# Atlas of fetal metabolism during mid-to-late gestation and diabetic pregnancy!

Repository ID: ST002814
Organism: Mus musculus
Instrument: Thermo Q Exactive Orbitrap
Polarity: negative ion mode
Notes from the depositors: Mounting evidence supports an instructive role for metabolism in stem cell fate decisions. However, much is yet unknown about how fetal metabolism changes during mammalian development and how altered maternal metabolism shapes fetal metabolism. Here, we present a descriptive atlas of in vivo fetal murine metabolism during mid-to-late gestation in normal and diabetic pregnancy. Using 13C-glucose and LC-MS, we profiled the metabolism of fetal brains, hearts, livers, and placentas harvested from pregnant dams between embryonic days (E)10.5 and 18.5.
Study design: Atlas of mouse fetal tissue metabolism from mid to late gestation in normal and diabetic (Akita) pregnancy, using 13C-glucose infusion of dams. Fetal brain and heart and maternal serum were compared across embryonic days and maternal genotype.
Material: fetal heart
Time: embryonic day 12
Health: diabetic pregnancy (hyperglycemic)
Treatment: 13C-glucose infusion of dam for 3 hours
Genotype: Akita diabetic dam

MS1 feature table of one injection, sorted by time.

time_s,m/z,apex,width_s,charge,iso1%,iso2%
453,167.0421,5.8e4,25,-,-,-
453,771.1182,5.5e4,16,-,-,-
453,77.0378,4.9e4,22,-,-,-
453,276.0623,3.9e4,13,-,-,-
453,371.0816,3.8e4,28,-,-,-
453,418.1120,3.7e4,16,-,-,-
453,493.0502,3.3e4,13,-,-,-
453,163.0507,2.7e4,40,-,-,-
453,162.0391,2.1e4,60,-,-,-
456,221.0756,1.7e5,22,1,22,-
456,471.1027,1.3e5,22,1,21,-
456,196.0271,1.3e5,22,-,-,-
456,433.0546,8.6e4,16,-,-,-
456,417.0928,5.9e4,16,-,-,-
456,466.1210,5.8e4,16,-,-,-
456,569.1839,5.1e4,16,-,-,-
456,272.1071,5.1e4,28,-,-,-
456,295.0923,4.6e4,19,-,-,-
456,188.1025,3.3e4,16,-,-,-
456,165.0060,2.9e4,16,-,-,-
459,293.0413,1.0e5,16,-,-,-
459,332.1280,8.5e4,19,-,-,-
459,453.0712,7.7e4,13,-,-,-
459,271.0594,7.5e4,12,-,-,-
459,290.0617,5.4e4,25,-,-,-
459,123.9005,3.7e4,76,-,-,-
459,284.0972,3.1e4,16,-,-,-
459,121.0426,3.1e4,25,-,-,-
459,182.9783,2.6e4,31,-,-,-
459,257.1018,2.6e4,16,-,-,-
459,281.2474,2.3e4,124,-,-,-
459,404.0514,2.1e4,12,-,-,-
462,444.1701,2.0e5,22,1,15,-
462,264.1078,1.5e5,22,-,-,-
462,328.0570,1.3e5,19,-,-,-
462,327.1110,1.2e5,19,-,-,-
462,199.0362,9.5e4,31,-,-,-
462,328.1146,8.7e4,19,-,-,-
462,599.1614,8.5e4,12,-,-,-
462,306.0935,7.2e4,22,-,-,-
462,324.0923,6.5e4,25,-,-,-
462,613.1574,6.3e4,12,-,-,-
462,306.0899,5.3e4,19,-,-,-
462,217.0816,3.7e4,41,-,-,-
462,151.0165,3.4e4,16,-,-,-
462,233.0191,2.8e4,19,-,-,-
462,236.0221,2.5e4,25,-,-,-
462,182.9451,2.5e4,37,-,-,-
462,475.1093,2.3e4,12,-,-,-
465,130.9993,2.0e5,22,-,-,-
465,168.0229,1.9e5,25,-,-,-
465,307.1134,1.8e5,31,-,-,-
465,341.1072,1.2e5,22,-,-,-
465,136.9897,1.0e5,28,-,-,-
465,521.1297,6.0e4,19,-,-,-
465,272.0879,5.8e4,41,-,-,-
465,455.0934,5.7e4,18,-,-,-
465,302.0535,5.0e4,25,-,-,-
465,308.0408,4.7e4,22,-,-,-
465,573.1246,4.3e4,16,-,-,-
465,488.1598,4.2e4,18,-,-,-
465,217.0128,4.2e4,28,-,-,-
465,218.0292,2.7e4,51,-,-,-
465,72.0075,2.5e4,28,-,-,-
465,71.5148,2.3e4,12,-,-,-
468,489.1403,1.8e5,19,1,20,-
468,173.0075,1.2e5,57,-,-,-
468,146.0309,9.8e4,16,-,-,-
468,308.0967,7.3e4,25,-,-,-
468,286.0037,5.8e4,18,-,-,-
468,302.0978,4.6e4,16,-,-,-
468,306.0605,4.5e4,19,-,-,-
468,386.1288,4.1e4,22,-,-,-
468,168.0121,3.5e4,19,-,-,-
468,251.0549,2.6e4,15,-,-,-
468,269.2475,2.0e4,138,-,-,-
468,205.0704,1.8e4,15,-,-,-
468,337.0616,1.7e4,25,-,-,-
471,145.9979,1.5e5,28,-,-,-
471,204.0499,1.4e5,25,-,-,-
471,146.0685,1.1e5,22,-,-,-
471,316.0827,8.4e4,25,-,-,-
471,475.1441,7.8e4,19,-,-,-
471,282.0276,7.6e4,28,-,-,-
471,148.0446,7.2e4,12,-,-,-
471,361.1000,6.1e4,15,-,-,-
471,294.1008,6.0e4,25,-,-,-
471,152.0004,4.7e4,25,-,-,-
471,292.0660,4.7e4,22,-,-,-
471,135.0371,4.5e4,25,-,-,-
471,190.0343,4.2e4,66,-,-,-
471,383.0820,3.2e4,15,-,-,-
471,182.9941,2.9e4,22,-,-,-
471,144.0650,2.9e4,38,-,-,-
471,638.1591,2.7e4,12,-,-,-
471,237.0903,2.4e4,497,-,-,-
471,171.0760,2.1e4,134,-,-,-
471,127.0748,2.1e4,309,-,-,-
471,135.0646,1.4e4,224,-,-,-
474,175.0232,1.8e5,25,1,17,-
474,293.0976,1.7e5,22,-,-,-
474,168.0414,1.4e5,22,-,-,-
474,476.1626,1.1e5,19,1,44,-
474,258.0374,1.1e5,19,-,-,-
474,200.0677,1.1e5,22,-,-,-
474,228.0629,9.3e4,25,-,-,-
474,104.0611,8.8e4,22,-,-,-
474,397.1126,8.0e4,19,-,-,-
474,182.9878,7.6e4,25,-,-,-
474,357.1322,7.4e4,31,1,28,-
474,498.1452,5.6e4,22,-,-,-
474,96.9579,5.6e4,29,-,-,-
474,244.0143,5.3e4,25,-,-,-
474,244.0212,5.2e4,28,-,-,-
474,295.1041,5.1e4,22,-,-,-
474,156.0651,4.9e4,28,-,-,-
474,182.0445,4.8e4,19,-,-,-
474,478.1689,4.1e4,15,-,-,-
474,512.1750,3.8e4,12,-,-,-
474,681.2104,3.7e4,15,-,-,-
474,652.1890,3.2e4,12,-,-,-
474,499.1483,3.0e4,22,-,-,-
474,472.1342,2.9e4,12,-,-,-
474,149.0480,2.8e4,19,-,-,-
474,245.0550,2.7e4,22,-,-,-
474,242.0785,2.6e4,22,-,-,-
474,349.1186,2.6e4,35,-,-,-
474,202.0019,2.5e4,22,-,-,-
474,287.0997,2.5e4,12,-,-,-
474,500.1515,2.4e4,12,-,-,-
474,236.1724,1.8e4,58,-,-,-
474,107.0437,1.6e4,12,-,-,-
474,141.0176,1.4e4,54,-,-,-
477,225.0632,2.0e5,22,-,-,-
477,146.0919,1.6e5,25,-,-,-
477,659.2284,1.4e5,15,1,52,40
477,427.1230,1.2e5,19,-,-,-
477,280.0343,1.1e5,19,-,-,-
477,132.0103,9.6e4,22,-,-,-
477,95.9602,8.3e4,25,-,-,-
477,317.0862,7.1e4,25,1,34,-
477,294.0501,6.1e4,19,-,-,-
477,189.0390,5.4e4,66,-,-,-
477,365.1229,5.3e4,19,-,-,-
477,96.9712,4.8e4,19,-,-,-
477,695.2412,4.8e4,15,-,-,-
477,98.9722,4.6e4,22,-,-,-
477,297.0812,3.9e4,35,-,-,-
477,842.2929,3.8e4,12,-,-,-
477,226.0472,3.7e4,22,-,-,-
477,247.0922,3.2e4,29,-,-,-
477,148.0988,2.5e4,22,-,-,-
477,269.2111,1.4e4,221,-,-,-
477,213.1845,1.4e4,28,-,-,-
481,156.0285,1.8e5,25,-,-,-
481,146.0268,1.4e5,31,-,-,-
481,132.0231,1.1e5,16,-,-,-
481,351.0922,8.4e4,25,-,-,-
481,96.9783,6.7e4,16,-,-,-
481,267.0711,5.9e4,44,-,-,-
481,96.9569,5.8e4,19,-,-,-
481,180.9506,4.3e4,32,-,-,-
481,441.1023,3.9e4,12,-,-,-
481,213.0155,3.5e4,25,-,-,-
481,147.0003,3.5e4,22,-,-,-
481,534.1572,3.0e4,13,-,-,-
481,266.0400,2.5e4,28,-,-,-
481,110.0231,1.9e4,247,-,-,-
481,234.0241,1.9e4,28,-,-,-
481,221.0653,1.8e4,38,-,-,-
484,174.0128,1.9e5,19,1,11,-
484,132.0110,1.7e5,16,-,-,-
484,174.0331,1.6e5,16,-,-,-
484,334.1240,1.5e5,22,-,-,-
484,173.9779,1.4e5,16,-,-,-
484,145.9963,1.3e5,13,-,-,-
484,174.0993,1.2e5,13,-,-,-
484,131.9880,1.2e5,19,-,-,-
484,132.0680,1.1e5,13,-,-,-
484,175.0363,9.2e4,22,-,-,-
484,182.9541,7.8e4,35,-,-,-
484,116.0053,7.1e4,22,-,-,-
484,174.0712,6.2e4,19,-,-,-
484,182.8967,6.1e4,51,-,-,-
484,133.0263,4.7e4,19,-,-,-
484,343.0893,4.1e4,19,-,-,-
484,174.0235,4.0e4,16,-,-,-
484,132.0367,3.8e4,29,-,-,-
484,462.1472,3.5e4,13,-,-,-
484,278.0506,2.9e4,41,-,-,-
484,279.0820,2.9e4,13,-,-,-
484,132.9909,2.8e4,13,-,-,-
484,127.0384,2.8e4,47,-,-,-
484,134.0187,1.7e4,16,-,-,-
484,468.1268,1.6e4,36,-,-,-
487,174.0640,2.1e5,22,1,9,-
487,174.0314,1.7e5,22,-,-,-
487,301.0639,1.5e5,16,-,-,-
487,159.0282,8.8e4,32,-,-,-
487,131.0809,8.1e4,19,-,-,-
487,99.0070,7.6e4,19,-,-,-
487,182.9377,6.7e4,29,-,-,-
487,302.0673,6.6e4,16,-,-,-
487,321.0859,6.4e4,25,-,-,-
487,174.0069,6.0e4,13,-,-,-
487,303.0707,5.2e4,16,-,-,-
487,89.0422,4.1e4,22,-,-,-
487,174.0268,3.5e4,19,-,-,-
487,250.1437,2.2e4,192,-,-,-
487,117.0088,2.0e4,16,-,-,-
487,215.0312,1.8e4,13,-,-,-
487,228.2036,1.7e4,181,-,-,-
490,174.0473,1.2e5,19,-,-,-
490,132.0327,6.8e4,16,-,-,-
490,329.0588,6.5e4,13,-,-,-
490,132.0355,5.3e4,19,-,-,-
490,337.0767,5.3e4,22,-,-,-
490,243.0973,4.6e4,22,-,-,-
490,174.1020,4.4e4,16,-,-,-
490,374.0841,3.4e4,22,-,-,-
490,357.1052,3.2e4,13,-,-,-
490,190.9916,3.1e4,26,-,-,-
490,182.9735,3.0e4,605,-,-,-
490,196.0210,2.8e4,16,-,-,-
490,397.1281,2.7e4,22,-,-,-
490,182.9291,2.4e4,55,-,-,-
490,392.0947,2.4e4,19,-,-,-
490,209.0074,2.3e4,39,-,-,-
490,134.0522,2.0e4,16,-,-,-
490,230.9849,1.6e4,591,-,-,-
494,154.0105,2.0e5,22,1,20,10
494,132.0448,1.8e5,25,-,-,-
494,300.0475,1.4e5,26,-,-,-
494,366.0660,1.3e5,19,1,18,-
494,384.0766,9.2e4,19,-,-,-
494,182.9891,9.1e4,68,-,-,-
494,343.1163,6.2e4,19,-,-,-
494,149.0324,3.8e4,42,-,-,-
494,346.0376,3.6e4,16,-,-,-
494,184.9872,3.4e4,166,-,-,-
494,354.0708,3.3e4,13,-,-,-
494,187.0231,3.1e4,26,-,-,-
494,187.9864,2.9e4,13,-,-,-
494,474.1441,2.9e4,19,-,-,-
494,224.0223,2.6e4,23,-,-,-
494,426.1597,2.1e4,13,-,-,-
494,190.9480,1.9e4,32,-,-,-
494,308.0559,1.7e4,13,-,-,-
494,146.9810,1.6e4,32,-,-,-
494,121.0426,1.5e4,35,-,-,-
494,166.0760,1.2e4,39,-,-,-
497,85.0279,1.6e5,48,-,-,-
497,304.0427,1.5e5,19,-,-,-
497,182.9547,7.4e4,94,-,-,-
497,326.0244,5.4e4,13,-,-,-
497,191.0468,5.0e4,36,-,-,-
497,306.0490,4.3e4,16,-,-,-
497,364.0483,3.5e4,19,-,-,-
497,194.0029,3.2e4,19,-,-,-
497,309.1007,2.7e4,16,-,-,-
497,283.0969,2.5e4,29,-,-,-
497,307.0527,2.5e4,13,-,-,-
497,310.1039,2.4e4,16,-,-,-
497,184.9526,2.3e4,39,-,-,-
497,402.1055,2.0e4,12,-,-,-
497,264.0397,1.8e4,13,-,-,-
497,365.0981,1.6e4,13,-,-,-
497,297.1515,1.2e4,36,-,-,-
500,558.0615,1.9e5,19,1,18,-
500,165.0388,1.9e5,48,-,-,-
500,122.0231,1.6e5,49,-,-,-
500,304.0596,1.3e5,23,-,-,-
500,186.0392,1.3e5,19,-,-,-
500,280.1025,1.0e5,19,-,-,-
500,274.1034,8.3e4,19,-,-,-
500,190.0129,7.6e4,29,-,-,-
500,428.0244,7.5e4,19,-,-,-
500,83.0122,4.8e4,39,-,-,-
500,337.0398,3.9e4,23,-,-,-
500,187.0423,3.5e4,19,-,-,-
500,355.0503,3.4e4,26,-,-,-
500,382.0922,3.2e4,16,-,-,-
500,147.0222,3.0e4,26,-,-,-
500,208.0450,3.0e4,32,-,-,-
500,514.0955,2.9e4,16,-,-,-
500,549.0975,2.1e4,12,-,-,-
500,420.1165,1.9e4,12,-,-,-
500,313.0026,1.8e4,29,-,-,-
500,382.9940,1.6e4,26,-,-,-
500,423.0377,1.6e4,13,-,-,-
500,390.9797,1.6e4,23,-,-,-
500,371.0451,1.4e4,16,-,-,-
500,364.9832,1.4e4,23,-,-,-
500,342.1107,1.2e4,19,-,-,-
503,273.0006,1.2e5,16,-,-,-
503,291.0111,1.2e5,23,-,-,-
503,192.9867,8.2e4,19,-,-,-
503,343.0184,6.9e4,16,-,-,-
503,152.9789,5.7e4,23,-,-,-
503,496.0854,5.2e4,16,-,-,-
503,203.0658,5.2e4,26,-,-,-
503,366.0417,4.7e4,19,-,-,-
503,190.9876,4.0e4,45,-,-,-
503,147.0075,3.3e4,42,-,-,-
503,252.9871,3.3e4,16,-,-,-
503,213.0002,3.3e4,26,-,-,-
503,533.1334,2.7e4,19,-,-,-
503,409.0413,2.4e4,19,-,-,-
503,427.0517,2.4e4,13,-,-,-
503,551.1443,2.3e4,23,-,-,-
503,129.0010,2.1e4,32,-,-,-
503,292.0614,1.8e4,13,-,-,-
503,192.9714,1.8e4,16,-,-,-
503,158.9504,1.7e4,13,-,-,-
503,129.0226,1.5e4,26,-,-,-
506,229.0817,5.2e4,23,-,-,-
506,495.0398,3.0e4,13,-,-,-
506,405.0086,3.0e4,16,-,-,-
506,293.0113,2.4e4,23,-,-,-
506,294.9919,1.5e4,23,-,-,-
510,515.0529,9.6e4,16,-,-,-
510,533.0634,7.9e4,16,-,-,-
510,209.0117,6.3e4,23,-,-,-
510,345.0088,4.1e4,23,-,-,-
510,326.0371,2.7e4,16,-,-,-
510,272.0019,2.3e4,13,-,-,-
510,337.0540,1.9e4,13,-,-,-
510,259.9835,1.9e4,23,-,-,-
510,222.0065,1.8e4,16,-,-,-
510,789.1368,1.8e4,16,-,-,-
510,393.0930,1.6e4,13,-,-,-
510,307.0058,1.5e4,23,-,-,-
510,256.0216,1.3e4,16,-,-,-
510,288.9954,1.2e4,19,-,-,-
513,613.1369,1.8e5,20,1,28,12
513,99.0071,1.4e5,36,1,15,-
513,175.0232,1.4e5,23,1,17,11
513,258.0372,1.3e5,23,-,-,-
513,232.0091,1.2e5,16,-,-,-
513,611.0879,1.1e5,20,-,-,-
513,192.0165,1.1e5,16,-,-,-
513,207.0132,9.0e4,29,-,-,-
513,448.1110,6.7e4,23,-,-,-
513,117.0044,6.5e4,20,-,-,-
513,817.1071,5.2e4,13,-,-,-
513,112.0387,5.2e4,64,-,-,-
513,839.0883,4.8e4,13,-,-,-
513,171.0396,4.8e4,20,-,-,-
513,305.5423,4.7e4,20,-,-,-
513,178.0334,4.6e4,20,-,-,-
513,248.0400,4.2e4,29,-,-,-
513,243.0862,3.1e4,36,-,-,-
513,147.0101,3.1e4,39,-,-,-
513,650.0364,2.6e4,13,-,-,-
513,421.1147,2.4e4,16,-,-,-
513,120.9791,2.3e4,13,-,-,-
513,644.0225,2.0e4,16,-,-,-
513,817.1571,2.0e4,13,-,-,-
513,211.0240,1.6e4,13,-,-,-
513,187.0960,1.2e4,508,-,-,-
516,260.9923,7.4e4,20,-,-,-
516,171.9991,6.3e4,20,-,-,-
516,364.0260,5.7e4,13,-,-,-
516,273.0370,4.5e4,20,-,-,-
516,190.0166,3.1e4,23,-,-,-
516,74.0313,3.0e4,20,-,-,-
516,129.9915,2.7e4,13,-,-,-
516,616.1470,2.4e4,16,-,-,-
516,513.1306,1.9e4,13,-,-,-
519,426.0203,1.2e5,23,1,15,-
519,149.0350,1.1e5,23,1,18,-
519,117.0312,7.3e4,16,-,-,-
519,769.0724,7.0e4,16,-,-,-
519,351.0459,4.7e4,13,-,-,-
519,117.0221,4.6e4,20,-,-,-
519,117.0214,3.4e4,20,-,-,-
519,464.0454,3.2e4,13,-,-,-
519,373.0275,3.1e4,13,-,-,-
519,179.0334,2.7e4,20,-,-,-
519,279.0862,1.7e4,16,-,-,-
523,398.1285,2.1e5,26,1,18,-
523,239.0331,9.9e4,20,-,-,-
523,195.0284,5.9e4,26,-,-,-
523,233.0766,4.8e4,36,-,-,-
523,172.0236,3.4e4,46,-,-,-
523,253.0490,3.0e4,26,-,-,-
523,310.0085,2.6e4,13,-,-,-
523,350.0480,2.0e4,16,-,-,-
523,276.0825,1.5e4,13,-,-,-
526,140.0276,7.5e4,16,-,-,-
526,120.0187,7.0e4,23,-,-,-
526,539.1468,5.5e4,16,-,-,-
526,140.0045,5.0e4,17,-,-,-
526,177.0390,4.9e4,26,-,-,-
526,140.0159,4.8e4,20,-,-,-
526,139.9902,4.8e4,10,-,-,-
526,260.0877,4.4e4,19,-,-,-
526,264.0349,4.1e4,23,-,-,-
526,179.9959,3.7e4,23,-,-,-
526,323.0763,3.6e4,23,-,-,-
